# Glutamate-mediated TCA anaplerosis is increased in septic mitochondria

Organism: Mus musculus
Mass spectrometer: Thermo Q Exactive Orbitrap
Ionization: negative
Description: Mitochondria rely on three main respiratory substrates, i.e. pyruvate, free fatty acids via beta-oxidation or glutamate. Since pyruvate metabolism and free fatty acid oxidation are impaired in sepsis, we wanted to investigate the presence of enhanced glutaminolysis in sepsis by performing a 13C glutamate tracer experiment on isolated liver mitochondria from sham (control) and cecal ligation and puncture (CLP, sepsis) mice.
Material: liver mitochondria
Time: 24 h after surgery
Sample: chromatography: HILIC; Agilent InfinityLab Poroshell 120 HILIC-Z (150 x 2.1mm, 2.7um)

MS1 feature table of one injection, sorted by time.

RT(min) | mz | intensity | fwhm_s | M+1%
21.14 | 386.231 | 2.5e5 | 9 | -
21.16 | 103.040 | 5.2e6 | 7 | -
21.17 | 287.243 | 2.5e5 | 127 | -
21.23 | 173.119 | 2.2e5 | 11 | -
21.26 | 103.040 | 4.5e6 | 2 | -
21.28 | 269.089 | 3.3e5 | 116 | -
21.28 | 125.061 | 2.7e5 | 28 | -
21.29 | 103.040 | 5.2e6 | 4 | -
21.30 | 173.130 | 2.2e5 | 153 | -
21.38 | 103.040 | 4.8e6 | 5 | -
21.38 | 214.145 | 2.9e5 | 11 | -
21.42 | 399.324 | 1.3e6 | 32 | 25
21.43 | 357.313 | 3.9e5 | 16 | -
21.44 | 103.040 | 4.7e6 | 5 | -
21.44 | 339.302 | 9.7e5 | 32 | 22
21.44 | 168.067 | 3.7e5 | 37 | -
21.44 | 119.035 | 2.2e5 | 9 | -
21.47 | 197.119 | 8.0e5 | 16 | 13
21.47 | 375.279 | 2.6e5 | 26 | -
21.50 | 227.130 | 2.5e5 | 12 | 14
21.52 | 159.100 | 3.1e5 | 7 | -
21.53 | 139.077 | 8.4e5 | 16 | 9
21.54 | 499.413 | 8.0e5 | 17 | 31
21.61 | 88.049 | 6.9e5 | 4 | -
21.62 | 728.151 | 4.1e5 | 6 | 29
21.63 | 159.108 | 3.1e5 | 11 | -
21.67 | 244.081 | 6.9e5 | 23 | 10
21.67 | 279.053 | 2.2e5 | 15 | -
21.68 | 323.110 | 1.3e6 | 16 | 13
21.68 | 127.015 | 1.0e6 | 6 | -
21.68 | 423.199 | 9.1e5 | 13 | 25
21.68 | 405.113 | 3.4e5 | 20 | -
21.68 | 505.202 | 2.2e5 | 14 | 29
21.69 | 319.213 | 4.7e6 | 11 | 17
21.69 | 705.378 | 4.6e5 | 8 | 35
21.69 | 217.062 | 3.4e5 | 16 | 13
21.69 | 605.291 | 2.7e5 | 12 | 36
21.70 | 523.288 | 1.5e6 | 10 | 29
21.70 | 75.009 | 5.0e5 | 6 | -
21.71 | 159.107 | 9.5e5 | 8 | -
21.72 | 342.199 | 1.8e6 | 12 | 6
21.72 | 285.133 | 4.8e5 | 29 | -
21.77 | 88.049 | 6.1e5 | 19 | -
21.85 | 245.097 | 5.1e5 | 8 | 9
21.89 | 160.106 | 5.1e6 | 69 | -
21.89 | 184.098 | 6.8e5 | 10 | 11
21.92 | 186.114 | 8.4e5 | 17 | -
21.92 | 256.120 | 3.5e5 | 9 | 14
21.96 | 145.087 | 2.5e6 | 74 | -
21.97 | 103.040 | 4.0e6 | 2 | -
21.97 | 121.030 | 8.9e5 | 380 | -
21.98 | 99.009 | 2.1e5 | 195 | -
22.00 | 115.077 | 3.0e5 | 13 | -
22.05 | 110.976 | 1.7e6 | 20 | -
22.05 | 139.077 | 5.3e5 | 21 | -
22.05 | 183.005 | 2.2e5 | 7 | -
22.09 | 201.114 | 2.1e5 | 11 | -
22.12 | 197.119 | 4.7e5 | 18 | 14
22.18 | 357.313 | 2.4e6 | 15 | 21
22.18 | 517.424 | 5.7e5 | 16 | 32
22.18 | 393.290 | 2.3e5 | 14 | 23
22.19 | 207.013 | 8.9e5 | 7 | 11
22.19 | 73.030 | 3.1e5 | 108 | -
22.19 | 214.145 | 2.4e5 | 15 | 18
22.19 | 151.040 | 2.3e5 | 27 | -
22.20 | 103.040 | 4.2e6 | 15 | -
22.24 | 218.140 | 8.8e5 | 69 | 11
22.25 | 158.119 | 8.9e5 | 62 | 11
22.25 | 101.025 | 6.4e5 | 193 | -
22.29 | 127.015 | 1.4e6 | 190 | -
22.29 | 159.106 | 2.7e5 | 8 | -
22.30 | 210.150 | 5.3e6 | 11 | -
22.30 | 173.130 | 2.2e5 | 181 | -
22.34 | 211.154 | 7.8e5 | 18 | -
22.35 | 208.135 | 2.8e5 | 16 | -
22.37 | 144.103 | 4.1e5 | 25 | 11
22.38 | 268.229 | 2.1e5 | 9 | 16
22.39 | 122.025 | 8.3e5 | 500 | -
22.39 | 240.161 | 3.2e5 | 10 | 15
22.40 | 159.100 | 3.3e5 | 11 | -
22.41 | 225.114 | 2.5e5 | 8 | 13
22.43 | 173.082 | 4.1e6 | 9 | 9
22.43 | 228.161 | 7.6e5 | 11 | 13
22.43 | 85.030 | 3.5e5 | 10 | -
22.43 | 242.177 | 2.3e5 | 8 | 21
22.44 | 216.125 | 4.2e5 | 8 | -
22.44 | 244.156 | 3.9e5 | 45 | 16
22.44 | 337.089 | 2.6e5 | 8 | -
22.45 | 255.086 | 1.1e6 | 8 | 12
22.48 | 159.106 | 2.5e5 | 6 | -
22.51 | 156.103 | 4.6e6 | 5 | -
22.52 | 159.099 | 3.0e5 | 9 | -
22.53 | 103.040 | 4.5e6 | 3 | -
22.54 | 317.155 | 2.1e5 | 8 | -
22.57 | 128.108 | 1.1e6 | 11 | 7
22.57 | 294.133 | 3.4e5 | 9 | 17
22.57 | 264.138 | 2.6e5 | 12 | 17
22.59 | 288.182 | 4.0e6 | 12 | 16
22.60 | 198.114 | 3.8e5 | 11 | 10
22.63 | 388.271 | 5.2e5 | 13 | -
22.65 | 173.119 | 2.5e5 | 8 | -
22.67 | 370.272 | 2.2e5 | 11 | 23
22.68 | 103.040 | 3.8e6 | 4 | -
22.71 | 279.082 | 1.1e6 | 6 | 13
22.72 | 103.040 | 3.8e6 | 4 | -
22.75 | 75.009 | 6.5e5 | 297 | -
22.76 | 103.040 | 4.2e6 | 8 | -
22.82 | 240.125 | 1.0e6 | 8 | -
22.87 | 548.339 | 2.7e5 | 11 | 26
22.87 | 448.250 | 2.1e5 | 11 | 25
22.88 | 110.976 | 2.2e6 | 54 | -
22.88 | 284.224 | 1.1e6 | 14 | 20
22.88 | 201.114 | 6.0e5 | 8 | 12
22.88 | 393.290 | 3.8e5 | 13 | 26
22.88 | 280.160 | 3.0e5 | 17 | -
22.89 | 103.040 | 4.1e6 | 5 | -
22.89 | 517.424 | 7.5e5 | 13 | -
22.89 | 388.229 | 4.5e5 | 11 | 20
22.91 | 357.313 | 5.1e6 | 14 | 22
22.91 | 196.062 | 2.2e5 | 8 | -
22.92 | 518.427 | 2.4e5 | 13 | -
22.92 | 241.156 | 2.2e5 | 18 | -
22.94 | 242.141 | 4.5e5 | 9 | -
22.95 | 168.990 | 2.0e6 | 3 | -
22.95 | 314.235 | 4.0e5 | 9 | 19
23.01 | 321.045 | 3.7e5 | 6 | 16
23.02 | 209.166 | 2.0e6 | 4 | -
23.02 | 201.125 | 1.2e6 | 7 | -
23.03 | 154.088 | 1.5e6 | 9 | 7
23.04 | 376.986 | 9.6e5 | 7 | -
23.05 | 426.967 | 4.5e6 | 5 | 11
23.05 | 294.983 | 3.4e6 | 6 | 6
23.05 | 448.949 | 1.1e6 | 5 | 7
23.05 | 146.988 | 1.1e6 | 6 | -
23.05 | 556.119 | 3.6e5 | 5 | 14
23.05 | 395.072 | 2.7e5 | 7 | -
23.06 | 101.002 | 3.1e5 | 7 | -
23.06 | 458.990 | 2.2e5 | 7 | -
23.07 | 201.125 | 1.1e6 | 6 | 13
23.08 | 229.145 | 2.2e5 | 23 | -
23.11 | 280.159 | 2.8e5 | 3 | -
23.11 | 86.061 | 2.5e5 | 32 | -
23.11 | 390.287 | 2.3e5 | 12 | -
23.18 | 103.040 | 4.4e6 | 19 | -
23.18 | 352.248 | 3.7e5 | 15 | -
23.18 | 197.138 | 2.9e5 | 13 | -
23.18 | 159.106 | 2.3e5 | 12 | -
23.19 | 369.277 | 4.8e5 | 13 | 20
23.20 | 191.156 | 3.7e5 | 13 | 15
23.23 | 226.145 | 2.9e6 | 14 | 13
23.24 | 149.061 | 2.3e5 | 8 | -
23.25 | 274.203 | 5.6e5 | 15 | -
23.25 | 142.124 | 5.1e5 | 16 | -
23.26 | 182.083 | 2.3e5 | 11 | -
23.27 | 370.272 | 3.1e5 | 9 | 21
23.31 | 185.130 | 3.6e5 | 12 | 11
23.32 | 209.130 | 2.0e6 | 9 | 12
23.34 | 103.040 | 3.5e6 | 4 | -
23.38 | 185.119 | 5.9e5 | 12 | 13
23.39 | 103.040 | 4.0e6 | 3 | -
23.39 | 228.161 | 2.3e6 | 8 | 12
23.39 | 285.256 | 4.6e5 | 33 | -
23.40 | 284.224 | 6.0e5 | 15 | -
23.43 | 231.115 | 5.1e5 | 6 | 14
23.44 | 249.125 | 3.0e5 | 6 | 15
23.48 | 258.135 | 5.0e5 | 8 | 17
23.49 | 199.044 | 2.6e5 | 6 | -
23.50 | 214.145 | 2.2e5 | 14 | -
23.52 | 103.040 | 3.9e6 | 85 | -
23.52 | 375.279 | 2.6e6 | 14 | 19
23.52 | 499.413 | 2.5e6 | 16 | 30
23.52 | 443.350 | 4.9e5 | 14 | 26
23.52 | 385.308 | 6.5e5 | 15 | 26
23.55 | 343.261 | 2.1e5 | 9 | 27
23.56 | 73.030 | 2.7e5 | 3 | -
23.58 | 224.130 | 3.4e5 | 12 | -
23.58 | 370.272 | 2.3e5 | 11 | -
23.59 | 226.055 | 3.0e5 | 194 | -
23.61 | 168.990 | 3.8e6 | 11 | -
23.61 | 228.125 | 9.4e5 | 8 | 13
23.66 | 73.030 | 1.3e6 | 4 | 4
23.66 | 552.440 | 5.6e5 | 6 | 41
23.67 | 294.133 | 1.6e6 | 7 | 14
23.67 | 376.136 | 4.0e5 | 7 | 19
23.69 | 73.030 | 1.2e6 | 5 | -
23.69 | 213.114 | 2.6e5 | 5 | -
23.70 | 173.119 | 2.9e5 | 7 | 14
23.71 | 200.130 | 4.4e5 | 15 | 11
23.73 | 127.077 | 2.5e5 | 17 | -
23.76 | 353.282 | 1.9e6 | 9 | 21
23.76 | 245.140 | 4.8e5 | 15 | -
23.79 | 270.172 | 2.7e5 | 13 | 18
23.80 | 244.986 | 2.4e5 | 6 | -
23.81 | 168.990 | 2.6e6 | 21 | -
23.81 | 226.137 | 2.3e5 | 5 | -
23.84 | 201.114 | 9.2e5 | 29 | -
23.84 | 170.119 | 8.3e5 | 9 | -
23.84 | 566.455 | 4.7e5 | 9 | 46
23.85 | 228.152 | 8.3e5 | 8 | 10
23.85 | 226.151 | 6.0e5 | 7 | 13
23.85 | 227.143 | 4.9e5 | 3 | 12
23.85 | 436.221 | 3.9e5 | 8 | 19
23.86 | 390.152 | 1.3e6 | 9 | 21
23.86 | 472.156 | 2.5e5 | 8 | 21
23.87 | 129.112 | 1.3e6 | 8 | 3
23.87 | 475.280 | 1.1e6 | 6 | 24
23.87 | 453.298 | 6.7e5 | 6 | 29
23.87 | 352.175 | 3.0e5 | 8 | 18
23.87 | 386.256 | 2.7e5 | 8 | -
23.88 | 139.077 | 3.7e6 | 3 | -
23.88 | 160.107 | 1.3e6 | 4 | -
23.88 | 311.123 | 2.7e5 | 9 | -
23.88 | 688.429 | 2.5e5 | 6 | 38
23.88 | 388.271 | 2.4e5 | 9 | -
23.88 | 296.188 | 2.3e5 | 8 | 20
23.89 | 408.238 | 5.2e5 | 8 | -
23.90 | 254.140 | 3.7e5 | 10 | -
23.94 | 299.027 | 2.7e5 | 8 | -
23.98 | 97.066 | 3.0e5 | 15 | -
23.99 | 197.119 | 2.8e5 | 12 | -
23.99 | 129.092 | 2.6e5 | 25 | -
24.00 | 213.141 | 2.7e5 | 15 | -
24.03 | 293.138 | 7.0e5 | 14 | -
24.05 | 509.361 | 2.2e5 | 8 | 39
24.06 | 342.229 | 5.5e5 | 9 | 19
24.06 | 318.185 | 2.8e5 | 9 | 21
24.07 | 194.156 | 7.6e5 | 8 | 12
24.07 | 211.129 | 2.5e5 | 12 | -
24.07 | 111.082 | 2.4e5 | 33 | -
24.08 | 71.050 | 2.5e5 | 15 | -
24.08 | 99.045 | 2.1e5 | 17 | -
24.10 | 85.030 | 2.3e6 | 15 | 5
24.11 | 241.156 | 2.1e5 | 8 | -
24.15 | 230.987 | 2.4e5 | 6 | -
24.16 | 185.119 | 7.1e5 | 12 | -
24.19 | 215.129 | 7.3e5 | 8 | 12
24.19 | 276.128 | 2.5e5 | 6 | -
24.23 | 196.098 | 1.6e6 | 8 | 11
24.24 | 125.097 | 1.1e6 | 61 | 8
24.24 | 243.172 | 1.0e6 | 11 | 12
24.25 | 156.103 | 5.0e6 | 4 | -
24.28 | 377.276 | 2.5e5 | 16 | -
24.29 | 353.282 | 7.6e5 | 9 | 24
24.30 | 266.177 | 1.8e6 | 8 | 17
24.30 | 207.151 | 3.6e5 | 13 | 17
24.31 | 288.182 | 4.3e6 | 9 | 15
24.31 | 339.302 | 4.0e6 | 16 | 21
24.31 | 399.324 | 3.9e6 | 18 | 25
24.31 | 375.279 | 8.1e5 | 15 | 23
24.31 | 231.115 | 4.2e5 | 6 | 14
24.31 | 499.413 | 4.1e5 | 16 | -
24.31 | 249.125 | 3.9e5 | 7 | -
24.31 | 200.166 | 3.9e5 | 9 | -
24.31 | 264.138 | 3.4e5 | 9 | 17
24.31 | 282.172 | 2.7e5 | 9 | 17
24.31 | 204.104 | 2.3e5 | 6 | -
24.31 | 443.350 | 2.3e5 | 12 | 30
24.34 | 283.240 | 6.1e5 | 11 | 20
24.35 | 343.261 | 1.9e6 | 12 | 24
24.37 | 212.166 | 9.0e5 | 10 | 14
24.38 | 87.009 | 3.5e5 | 190 | -
24.39 | 355.261 | 9.2e5 | 11 | 19
24.39 | 215.129 | 8.8e5 | 7 | 10
24.40 | 139.077 | 5.4e6 | 4 | -
24.40 | 227.130 | 9.7e5 | 8 | 12
24.40 | 140.108 | 3.3e5 | 34 | -
24.40 | 237.111 | 2.2e5 | 6 | -
24.41 | 214.145 | 2.1e5 | 21 | -
24.42 | 300.255 | 2.5e6 | 10 | 19
24.42 | 295.240 | 2.3e5 | 12 | -
24.44 | 358.261 | 5.1e5 | 8 | 20
24.46 | 221.083 | 3.2e5 | 11 | 15
24.48 | 216.161 | 1.6e6 | 14 | 12
24.50 | 263.013 | 4.5e5 | 60 | -
24.51 | 230.177 | 4.3e5 | 17 | 15
24.55 | 223.021 | 2.4e6 | 173 | -
24.55 | 217.145 | 8.1e5 | 7 | 12
24.56 | 169.049 | 5.7e5 | 111 | -
24.58 | 242.177 | 1.3e6 | 8 | 16
24.59 | 206.119 | 2.6e5 | 11 | -
24.60 | 284.252 | 2.5e5 | 3 | -
24.60 | 324.144 | 8.3e5 | 8 | 16
24.61 | 87.045 | 5.4e6 | 27 | -
24.61 | 170.155 | 1.0e6 | 8 | 10
24.62 | 240.161 | 1.1e6 | 9 | 14
24.62 | 129.092 | 5.3e5 | 8 | -
24.62 | 494.335 | 4.5e5 | 8 | -
24.63 | 366.263 | 4.0e6 | 9 | 19
24.63 | 448.267 | 8.3e5 | 9 | 23
24.63 | 569.528 | 3.6e5 | 6 | 31
24.64 | 208.135 | 8.5e5 | 9 | 14
24.64 | 446.387 | 2.5e5 | 8 | 28
24.64 | 513.429 | 2.4e5 | 9 | -
24.66 | 144.103 | 4.4e5 | 14 | -
24.66 | 297.219 | 3.9e5 | 8 | -
24.71 | 241.156 | 4.3e5 | 8 | -
24.72 | 353.282 | 9.8e5 | 9 | 18
24.73 | 300.255 | 2.5e6 | 9 | 17
24.73 | 169.124 | 3.7e5 | 8 | -
24.73 | 428.314 | 2.6e5 | 9 | 22
24.74 | 142.124 | 1.4e6 | 9 | 7
24.74 | 274.203 | 1.2e6 | 9 | 15
24.74 | 223.096 | 7.7e5 | 9 | 10
24.74 | 223.146 | 5.3e5 | 6 | 17
24.74 | 155.119 | 2.1e5 | 13 | -
24.75 | 214.182 | 2.8e6 | 184 | -
24.75 | 141.092 | 1.5e6 | 11 | 9
24.75 | 244.156 | 4.6e5 | 19 | 12
24.79 | 345.016 | 5.0e5 | 107 | -
24.81 | 228.161 | 9.1e5 | 6 | 12
24.81 | 298.203 | 4.4e5 | 8 | 19
24.81 | 181.010 | 2.5e5 | 60 | -
24.84 | 185.130 | 5.2e5 | 8 | 13
24.86 | 173.119 | 2.4e5 | 5 | -
24.87 | 229.156 | 2.4e5 | 6 | -
24.88 | 266.177 | 5.7e5 | 15 | -
24.88 | 430.145 | 2.3e5 | 18 | -
24.89 | 390.152 | 4.1e6 | 13 | 17
24.89 | 274.104 | 3.5e5 | 17 | -
24.89 | 639.286 | 2.3e5 | 9 | 52
24.90 | 472.156 | 5.8e5 | 14 | 24
24.90 | 566.455 | 4.9e5 | 10 | 39
24.90 | 386.256 | 3.0e5 | 7 | -
24.90 | 806.413 | 2.2e5 | 6 | 53
24.91 | 557.284 | 2.1e6 | 7 | 31
24.91 | 408.238 | 1.3e6 | 9 | 20
24.91 | 973.540 | 1.1e6 | 6 | 56
24.91 | 249.033 | 8.5e5 | 6 | 17
24.91 | 311.123 | 6.4e5 | 8 | 15
24.91 | 262.122 | 2.9e5 | 6 | -
24.91 | 493.330 | 2.2e5 | 7 | -
24.92 | 724.412 | 5.0e6 | 6 | 38
24.92 | 294.133 | 8.8e5 | 10 | -
24.92 | 352.175 | 7.5e5 | 9 | 22
24.92 | 126.129 | 6.6e5 | 5 | -
24.92 | 322.164 | 5.7e5 | 8 | -
24.92 | 227.143 | 4.6e5 | 9 | 13
24.92 | 346.095 | 3.5e5 | 9 | -
24.92 | 573.278 | 3.1e5 | 8 | 31
24.93 | 182.155 | 1.4e6 | 5 | 10
24.93 | 210.143 | 6.3e5 | 9 | -
24.93 | 124.040 | 4.4e5 | 3 | -
24.93 | 376.136 | 3.0e5 | 10 | -
24.93 | 155.033 | 7.8e5 | 10 | -
24.93 | 284.104 | 4.8e5 | 9 | -
24.93 | 286.101 | 2.2e5 | 7 | -
24.94 | 240.161 | 3.7e6 | 3 | -
24.94 | 210.144 | 1.1e6 | 11 | -
24.95 | 436.221 | 9.7e5 | 9 | 17
24.95 | 228.152 | 8.5e5 | 8 | 10
24.95 | 296.188 | 3.0e5 | 6 | -
24.96 | 437.303 | 1.5e6 | 6 | 30
24.96 | 209.266 | 2.6e5 | 7 | -
24.96 | 489.296 | 2.1e5 | 7 | -
24.97 | 490.241 | 2.4e5 | 14 | -
24.98 | 226.140 | 4.5e5 | 5 | -
24.99 | 240.161 | 4.1e6 | 3 | 17
24.99 | 139.077 | 1.7e6 | 6 | -
24.99 | 124.041 | 1.1e6 | 5 | 7
24.99 | 269.089 | 1.1e6 | 93 | 10
24.99 | 246.127 | 3.9e5 | 9 | -
24.99 | 258.172 | 3.5e5 | 8 | -
24.99 | 211.040 | 2.5e5 | 5 | -
25.00 | 223.021 | 1.6e6 | 4 | -
25.00 | 292.154 | 1.5e6 | 9 | 15
25.00 | 211.148 | 1.4e6 | 9 | 13
25.00 | 282.172 | 8.0e5 | 13 | 25
25.00 | 200.130 | 6.1e5 | 7 | 13
25.00 | 152.072 | 4.2e5 | 9 | -
25.00 | 73.029 | 2.6e5 | 10 | -
25.00 | 209.267 | 2.4e5 | 2 | -
25.01 | 209.068 | 9.6e5 | 73 | 15
25.03 | 211.042 | 2.1e5 | 5 | -
25.04 | 139.077 | 1.8e6 | 3 | -
25.04 | 210.157 | 1.7e6 | 4 | -
25.04 | 210.158 | 8.7e5 | 7 | -
25.04 | 124.041 | 8.3e5 | 5 | -
25.04 | 244.156 | 6.0e5 | 7 | 13
25.05 | 199.134 | 1.5e6 | 12 | 13
25.09 | 170.119 | 3.3e6 | 6 | -
25.13 | 139.077 | 2.0e6 | 34 | -
25.13 | 127.015 | 1.2e6 | 215 | 4
25.13 | 94.030 | 7.6e5 | 312 | -
25.13 | 366.264 | 3.7e5 | 27 | -
25.17 | 285.256 | 2.5e5 | 102 | -
25.18 | 347.235 | 1.2e6 | 8 | 24
25.19 | 236.097 | 5.2e6 | 6 | 10
25.23 | 312.183 | 4.8e5 | 8 | 19
25.25 | 142.124 | 1.0e6 | 9 | 10
25.27 | 353.282 | 1.1e6 | 8 | 22
25.27 | 200.166 | 8.6e5 | 8 | 12
25.29 | 387.027 | 8.1e5 | 184 | -
25.30 | 103.040 | 3.6e6 | 243 | -
25.30 | 305.024 | 1.5e6 | 186 | -
25.30 | 242.110 | 2.8e5 | 182 | -
25.30 | 143.021 | 2.2e5 | 216 | -
25.31 | 340.306 | 2.6e5 | 27 | -
25.37 | 227.130 | 4.2e5 | 9 | 14
25.37 | 264.159 | 3.4e5 | 6 | 18
25.38 | 185.044 | 7.6e5 | 218 | -
